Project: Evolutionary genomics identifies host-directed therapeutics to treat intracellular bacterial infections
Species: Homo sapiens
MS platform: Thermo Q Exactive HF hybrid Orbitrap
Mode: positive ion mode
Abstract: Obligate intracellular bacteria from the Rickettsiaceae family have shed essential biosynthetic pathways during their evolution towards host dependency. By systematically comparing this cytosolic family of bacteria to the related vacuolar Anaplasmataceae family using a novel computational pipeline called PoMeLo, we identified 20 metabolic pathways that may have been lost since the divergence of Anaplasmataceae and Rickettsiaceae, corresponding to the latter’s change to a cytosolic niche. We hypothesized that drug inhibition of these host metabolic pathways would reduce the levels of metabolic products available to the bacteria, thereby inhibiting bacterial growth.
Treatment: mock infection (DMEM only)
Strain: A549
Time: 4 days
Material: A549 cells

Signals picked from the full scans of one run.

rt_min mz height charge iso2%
6.73 812.6534 8.7e6 1 -
6.73 773.3962 1.4e6 - -
6.74 855.6632 2.7e6 - -
6.74 861.7416 1.8e6 - -
6.74 812.5906 1.4e6 - -
6.74 761.6258 8.6e5 - -
6.74 983.7398 8.1e5 1 -
6.74 914.6617 7.6e5 - -
6.74 775.0155 1.2e6 - -
6.74 876.7607 9.7e5 - -
6.75 832.6083 1.4e6 1 -
6.75 625.5594 8.1e5 - -
6.76 704.5589 5.1e6 1 -
6.76 1423.1469 1.5e6 1 49
6.76 846.6361 9.7e5 1 -
6.76 872.6494 7.8e5 1 -
6.76 609.5244 3.3e6 - -
6.76 641.5114 2.1e6 1 -
6.76 624.6411 1.2e6 - -
6.76 658.5776 8.0e5 - -
6.77 794.6424 5.8e6 1 -
6.77 385.2736 2.7e6 1 -
6.77 665.4906 2.2e6 1 18
6.77 311.2368 2.1e6 - -
6.77 667.5271 1.6e6 1 -
6.77 728.6549 8.8e5 1 -
6.77 1276.0442 8.7e5 1 -
6.77 438.3789 8.1e5 - -
6.77 1449.1620 8.0e5 1 -
6.78 662.5721 9.2e6 1 12
6.78 764.5746 5.8e6 1 -
6.78 831.6872 4.5e6 - -
6.78 653.5507 3.2e6 1 -
6.78 675.5328 2.0e6 1 20
6.78 624.5566 1.8e6 - -
6.78 424.3632 7.3e5 - -
6.78 839.6710 7.2e5 - -
6.79 751.5625 3.2e6 - -
6.79 752.5584 2.9e6 1 -
6.79 1505.2082 1.7e6 1 -
